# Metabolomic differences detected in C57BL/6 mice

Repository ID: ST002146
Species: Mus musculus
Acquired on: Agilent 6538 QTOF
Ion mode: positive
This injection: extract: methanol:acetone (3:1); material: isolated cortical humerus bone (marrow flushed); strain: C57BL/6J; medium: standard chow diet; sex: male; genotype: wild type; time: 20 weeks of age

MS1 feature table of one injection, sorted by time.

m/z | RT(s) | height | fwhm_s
392.688 | 278 | 6.5e3 | 10
498.130 | 278 | 4.9e3 | 12
364.170 | 278 | 4.8e3 | 7
740.451 | 278 | 3.9e3 | 8
360.232 | 278 | 3.4e3 | 8
514.106 | 278 | 3.3e3 | 10
452.217 | 278 | 2.2e3 | 11
463.049 | 278 | 2.0e3 | 7
381.196 | 278 | 1.6e3 | 5
721.392 | 278 | 1.4e3 | 10
411.037 | 278 | 1.2e3 | 5
361.038 | 280 | 7.4e3 | 10
339.009 | 280 | 5.0e3 | 18
408.193 | 280 | 4.2e3 | 7
395.063 | 280 | 2.6e3 | 10
532.138 | 280 | 2.5e3 | 12
370.241 | 280 | 2.4e3 | 11
382.276 | 280 | 2.4e3 | 10
320.139 | 280 | 2.3e3 | 8
492.079 | 280 | 2.3e3 | 10
599.259 | 280 | 2.0e3 | 8
257.990 | 281 | 5.1e3 | 11
178.020 | 281 | 4.6e3 | 11
244.148 | 281 | 4.0e3 | 15
305.154 | 281 | 3.0e3 | 72
363.096 | 281 | 2.6e3 | 11
691.381 | 281 | 2.5e3 | 7
397.098 | 281 | 2.5e3 | 12
249.058 | 281 | 2.3e3 | 22
399.054 | 281 | 2.0e3 | 8
347.061 | 281 | 1.9e3 | 12
331.071 | 281 | 1.8e3 | 8
414.266 | 281 | 1.7e3 | 7
277.100 | 281 | 1.1e3 | 14
116.102 | 282 | 5.1e3 | 33
682.394 | 282 | 3.3e3 | 10
496.246 | 282 | 1.6e3 | 14
714.385 | 284 | 5.8e3 | 11
480.247 | 284 | 4.7e3 | 11
106.062 | 284 | 4.0e3 | 12
